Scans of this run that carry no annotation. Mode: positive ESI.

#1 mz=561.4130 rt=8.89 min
BEGIN PEAKS
561.413 (1.00)
559.516 (0.01)
559.405 (0.05)
559.284 (0.01)
558.386 (0.01)
544.406 (0.01)
543.404 (0.02)
339.251 (0.02)
338.239 (0.01)
337.235 (0.03)
310.308 (0.01)
303.218 (0.01)
302.215 (0.09)
301.211 (0.08)
283.117 (0.01)
281.171 (0.02)
209.080 (0.01)
195.101 (0.01)
123.042 (0.01)
END PEAKS

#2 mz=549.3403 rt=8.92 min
BEGIN PEAKS
549.341 (1.00)
547.378 (0.07)
546.378 (0.10)
514.356 (0.02)
513.354 (0.08)
513.291 (0.04)
491.372 (0.01)
491.329 (0.02)
490.324 (0.06)
489.320 (0.28)
438.218 (0.04)
437.216 (0.18)
434.247 (0.02)
419.207 (0.01)
378.201 (0.06)
377.195 (0.22)
325.090 (0.05)
298.345 (0.02)
271.119 (0.01)
265.068 (0.04)
226.080 (0.02)
225.075 (0.08)
207.065 (0.03)
197.077 (0.02)
189.054 (0.01)
179.070 (0.04)
161.060 (0.02)
123.041 (0.02)
END PEAKS

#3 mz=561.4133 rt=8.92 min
BEGIN PEAKS
561.414 (1.00)
559.519 (0.04)
559.479 (0.02)
559.416 (0.23)
559.346 (0.03)
559.131 (0.17)
543.398 (0.03)
339.250 (0.16)
337.240 (0.06)
283.185 (0.08)
282.284 (0.03)
281.173 (0.06)
255.118 (0.02)
251.125 (0.03)
247.163 (0.02)
197.081 (0.02)
123.041 (0.05)
END PEAKS

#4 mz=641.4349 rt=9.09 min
BEGIN PEAKS
641.434 (1.00)
639.609 (0.01)
639.401 (0.02)
638.612 (0.02)
638.518 (0.01)
638.423 (0.01)
607.393 (0.02)
389.249 (0.02)
329.157 (0.01)
313.206 (0.01)
312.293 (0.01)
311.296 (0.04)
284.264 (0.01)
283.265 (0.06)
267.125 (0.01)
209.079 (0.01)
197.079 (0.01)
171.014 (0.01)
137.055 (0.01)
123.040 (0.02)
115.075 (0.01)
END PEAKS

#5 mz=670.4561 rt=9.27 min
BEGIN PEAKS
670.455 (1.00)
668.621 (0.02)
637.444 (0.02)
515.303 (0.02)
389.252 (0.02)
359.214 (0.02)
313.197 (0.02)
312.299 (0.02)
311.296 (0.06)
283.270 (0.04)
209.076 (0.02)
197.081 (0.03)
196.861 (0.02)
123.042 (0.02)
END PEAKS

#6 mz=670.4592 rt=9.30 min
BEGIN PEAKS
670.458 (1.00)
667.645 (0.01)
637.439 (0.01)
389.248 (0.01)
312.296 (0.02)
311.293 (0.03)
283.269 (0.02)
195.100 (0.01)
179.070 (0.01)
153.006 (0.01)
123.044 (0.01)
END PEAKS

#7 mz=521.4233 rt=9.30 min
BEGIN PEAKS
505.418 (0.43)
503.406 (1.00)
391.364 (0.46)
263.201 (0.38)
241.196 (0.38)
163.147 (0.51)
161.135 (0.54)
149.099 (0.39)
147.121 (0.44)
145.101 (0.36)
135.083 (0.34)
125.098 (0.39)
123.116 (0.54)
109.101 (0.58)
107.087 (0.37)
105.070 (0.44)
END PEAKS

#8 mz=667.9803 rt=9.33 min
BEGIN PEAKS
564.379 (0.17)
505.328 (0.16)
447.297 (0.14)
312.294 (0.23)
311.295 (1.00)
283.268 (0.31)
123.039 (0.22)
END PEAKS

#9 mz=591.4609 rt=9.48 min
BEGIN PEAKS
591.461 (1.00)
589.444 (0.23)
589.389 (0.04)
588.551 (0.17)
588.434 (0.04)
479.263 (0.04)
461.260 (0.02)
435.346 (0.03)
391.360 (0.03)
341.255 (0.03)
340.254 (0.17)
339.251 (0.82)
311.221 (0.18)
310.312 (0.03)
309.204 (0.06)
307.261 (0.37)
307.185 (0.03)
277.218 (0.03)
275.197 (0.04)
211.096 (0.05)
197.077 (0.03)
195.097 (0.04)
193.083 (0.03)
181.085 (0.03)
179.067 (0.04)
137.058 (0.04)
123.041 (0.04)
97.104 (0.02)
END PEAKS

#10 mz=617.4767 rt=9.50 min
BEGIN PEAKS
617.476 (1.00)
615.460 (0.09)
558.018 (0.10)
540.006 (0.33)
477.990 (0.11)
475.996 (0.08)
457.986 (0.02)
455.989 (0.06)
415.972 (0.03)
413.978 (0.04)
395.965 (0.01)
393.972 (0.08)
353.956 (0.01)
352.945 (0.01)
351.962 (0.03)
340.254 (0.02)
339.250 (0.09)
338.238 (0.02)
337.235 (0.07)
333.949 (0.01)
331.955 (0.03)
330.246 (0.03)
329.245 (0.04)
291.938 (0.01)
290.927 (0.02)
289.945 (0.02)
269.938 (0.01)
247.933 (0.01)
END PEAKS

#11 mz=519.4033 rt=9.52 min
BEGIN PEAKS
519.400 (0.13)
517.417 (0.69)
517.270 (0.20)
311.148 (0.14)
303.230 (0.20)
299.065 (0.16)
295.148 (0.14)
240.166 (0.23)
239.162 (1.00)
237.146 (0.24)
237.109 (0.33)
197.077 (0.29)
193.082 (0.21)
181.083 (0.33)
139.074 (0.20)
123.040 (0.65)
END PEAKS

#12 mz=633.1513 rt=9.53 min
BEGIN PEAKS
633.151 (1.00)
631.473 (0.02)
431.084 (0.01)
373.104 (0.04)
359.064 (0.02)
359.026 (0.02)
358.070 (0.03)
357.070 (0.10)
356.071 (0.08)
355.072 (0.06)
341.014 (0.01)
329.241 (0.02)
302.061 (0.02)
301.060 (0.03)
300.061 (0.03)
299.064 (0.03)
287.006 (0.03)
286.013 (0.02)
285.009 (0.02)
283.050 (0.04)
268.999 (0.01)
227.037 (0.01)
226.048 (0.02)
225.059 (0.04)
224.064 (0.04)
223.064 (0.08)
181.081 (0.02)
137.058 (0.02)
END PEAKS

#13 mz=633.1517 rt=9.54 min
BEGIN PEAKS
633.149 (1.00)
631.482 (0.03)
373.102 (0.02)
362.033 (0.02)
361.024 (0.02)
360.027 (0.02)
358.068 (0.02)
357.070 (0.14)
356.072 (0.06)
355.072 (0.06)
343.018 (0.03)
301.056 (0.03)
300.063 (0.02)
299.065 (0.05)
297.083 (0.02)
287.006 (0.05)
286.013 (0.02)
285.012 (0.03)
281.048 (0.02)
269.001 (0.02)
266.998 (0.02)
227.038 (0.02)
225.061 (0.04)
224.061 (0.02)
223.066 (0.06)
209.078 (0.02)
149.046 (0.02)
73.045 (0.02)
END PEAKS

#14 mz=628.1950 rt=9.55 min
BEGIN PEAKS
625.031 (0.04)
429.091 (0.10)
373.090 (0.05)
372.104 (0.05)
371.100 (0.17)
360.029 (0.04)
359.030 (0.19)
357.069 (0.15)
356.069 (0.23)
355.069 (1.00)
341.015 (0.07)
300.061 (0.11)
299.063 (0.26)
297.084 (0.05)
287.013 (0.06)
286.010 (0.08)
285.009 (0.33)
282.053 (0.08)
281.051 (0.15)
267.001 (0.15)
225.045 (0.21)
224.065 (0.09)
223.064 (0.41)
207.032 (0.07)
167.055 (0.05)
149.046 (0.05)
147.065 (0.05)
73.048 (0.10)
END PEAKS

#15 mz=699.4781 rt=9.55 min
BEGIN PEAKS
699.477 (1.00)
665.601 (0.10)
662.440 (0.02)
661.436 (0.09)
564.386 (0.02)
402.359 (0.06)
401.352 (0.19)
385.325 (0.08)
384.329 (0.21)
355.303 (0.04)
311.295 (0.03)
80.950 (0.03)
END PEAKS

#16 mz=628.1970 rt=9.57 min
BEGIN PEAKS
625.388 (0.08)
625.299 (0.06)
625.037 (0.16)
445.124 (0.07)
429.088 (0.11)
372.103 (0.12)
371.101 (0.19)
359.026 (0.12)
357.068 (0.20)
356.074 (0.39)
355.071 (1.00)
341.018 (0.14)
301.062 (0.10)
300.064 (0.15)
299.064 (0.39)
285.008 (0.34)
282.054 (0.08)
281.054 (0.27)
267.000 (0.13)
227.042 (0.07)
225.043 (0.07)
224.065 (0.21)
223.063 (0.48)
171.013 (0.06)
167.055 (0.11)
123.043 (0.09)
121.063 (0.08)
73.047 (0.07)
END PEAKS

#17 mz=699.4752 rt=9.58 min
BEGIN PEAKS
699.477 (1.00)
666.596 (0.05)
665.596 (0.08)
661.437 (0.06)
402.359 (0.04)
401.354 (0.17)
385.334 (0.06)
384.328 (0.24)
355.296 (0.06)
311.299 (0.06)
211.092 (0.04)
123.040 (0.05)
END PEAKS

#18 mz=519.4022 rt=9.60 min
BEGIN PEAKS
517.381 (1.00)
459.349 (0.46)
401.177 (0.36)
283.114 (0.32)
270.319 (0.32)
240.163 (0.30)
239.164 (0.83)
184.889 (0.71)
97.065 (0.50)
END PEAKS

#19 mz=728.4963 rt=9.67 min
BEGIN PEAKS
728.497 (1.00)
365.197 (0.04)
355.170 (0.04)
339.157 (0.04)
269.142 (0.04)
END PEAKS

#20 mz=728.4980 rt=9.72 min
BEGIN PEAKS
728.498 (1.00)
685.438 (0.03)
393.309 (0.02)
284.812 (0.02)
209.081 (0.02)
END PEAKS

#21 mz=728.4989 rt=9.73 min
BEGIN PEAKS
728.498 (1.00)
685.451 (0.03)
315.188 (0.03)
251.126 (0.03)
196.865 (0.02)
107.967 (0.02)
80.948 (0.03)
END PEAKS

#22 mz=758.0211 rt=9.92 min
BEGIN PEAKS
758.019 (1.00)
505.338 (0.06)
361.242 (0.06)
254.824 (0.04)
184.892 (0.08)
123.041 (0.05)
END PEAKS

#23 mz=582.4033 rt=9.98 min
BEGIN PEAKS
582.404 (1.00)
580.614 (0.04)
579.670 (0.09)
123.040 (0.06)
107.968 (0.05)
END PEAKS

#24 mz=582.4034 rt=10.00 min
BEGIN PEAKS
582.402 (1.00)
579.670 (0.10)
323.154 (0.03)
225.074 (0.03)
209.079 (0.07)
184.891 (0.07)
181.082 (0.06)
152.072 (0.03)
123.040 (0.05)
END PEAKS

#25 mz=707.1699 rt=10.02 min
BEGIN PEAKS
707.170 (1.00)
431.090 (0.04)
373.098 (0.03)
371.101 (0.03)
361.029 (0.03)
360.029 (0.03)
359.032 (0.02)
358.067 (0.02)
357.069 (0.13)
356.071 (0.06)
355.071 (0.09)
343.015 (0.01)
341.019 (0.02)
301.059 (0.04)
300.062 (0.03)
299.061 (0.03)
287.014 (0.03)
285.009 (0.04)
284.815 (0.02)
281.051 (0.03)
268.998 (0.02)
267.994 (0.02)
225.060 (0.02)
224.065 (0.02)
223.066 (0.04)
167.054 (0.02)
149.047 (0.02)
73.047 (0.02)
END PEAKS

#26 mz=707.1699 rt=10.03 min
BEGIN PEAKS
707.170 (1.00)
431.088 (0.04)
430.094 (0.02)
373.098 (0.02)
372.104 (0.02)
371.098 (0.04)
361.034 (0.03)
360.032 (0.03)
359.032 (0.02)
358.069 (0.04)
357.068 (0.11)
356.071 (0.07)
355.070 (0.08)
343.019 (0.03)
301.059 (0.04)
300.065 (0.02)
299.061 (0.04)
287.010 (0.02)
285.012 (0.03)
281.051 (0.03)
267.995 (0.01)
266.999 (0.02)
225.061 (0.03)
225.043 (0.03)
224.062 (0.02)
223.064 (0.06)
195.104 (0.02)
167.054 (0.02)
END PEAKS

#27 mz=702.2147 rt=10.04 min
BEGIN PEAKS
431.087 (0.10)
430.096 (0.09)
429.090 (0.19)
373.087 (0.06)
372.102 (0.09)
371.100 (0.35)
360.032 (0.09)
359.031 (0.44)
357.066 (0.15)
356.072 (0.42)
355.070 (1.00)
343.017 (0.06)
342.018 (0.09)
341.019 (0.22)
300.062 (0.14)
299.062 (0.33)
297.080 (0.09)
286.010 (0.10)
285.009 (0.31)
281.051 (0.17)
267.001 (0.11)
225.044 (0.16)
224.065 (0.08)
223.064 (0.51)
207.032 (0.09)
167.057 (0.08)
149.045 (0.13)
73.047 (0.08)
END PEAKS

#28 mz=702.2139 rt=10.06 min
BEGIN PEAKS
445.119 (0.09)
430.090 (0.20)
429.085 (0.27)
372.101 (0.08)
371.102 (0.29)
361.030 (0.09)
360.029 (0.15)
359.030 (0.41)
358.066 (0.07)
357.069 (0.22)
356.072 (0.43)
355.071 (1.00)
343.015 (0.08)
342.021 (0.10)
341.017 (0.16)
300.063 (0.11)
299.063 (0.60)
297.086 (0.08)
285.010 (0.30)
281.054 (0.23)
266.999 (0.18)
225.050 (0.09)
224.062 (0.11)
223.064 (0.44)
197.077 (0.07)
167.059 (0.07)
149.042 (0.12)
73.047 (0.10)
END PEAKS

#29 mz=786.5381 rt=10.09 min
BEGIN PEAKS
786.540 (1.00)
395.179 (0.04)
342.775 (0.06)
284.813 (0.08)
197.077 (0.04)
190.900 (0.06)
165.086 (0.04)
END PEAKS

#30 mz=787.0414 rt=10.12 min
BEGIN PEAKS
787.044 (1.00)
785.414 (0.06)
342.772 (0.07)
339.139 (0.05)
285.813 (0.08)
284.814 (0.12)
254.820 (0.06)
179.068 (0.05)
123.043 (0.11)
END PEAKS

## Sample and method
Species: Homo sapiens
Acquired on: maXis
Preparation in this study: C18 reversed-phase UPLC coupled to a Bruker Daltonics maXis Impact QTOF mass spectrometer for untargeted metabolomics.
Method: C18 RP-UPLC, Bruker maXis Impact
Dataset: ONR Fecal match - ONR Plasma match
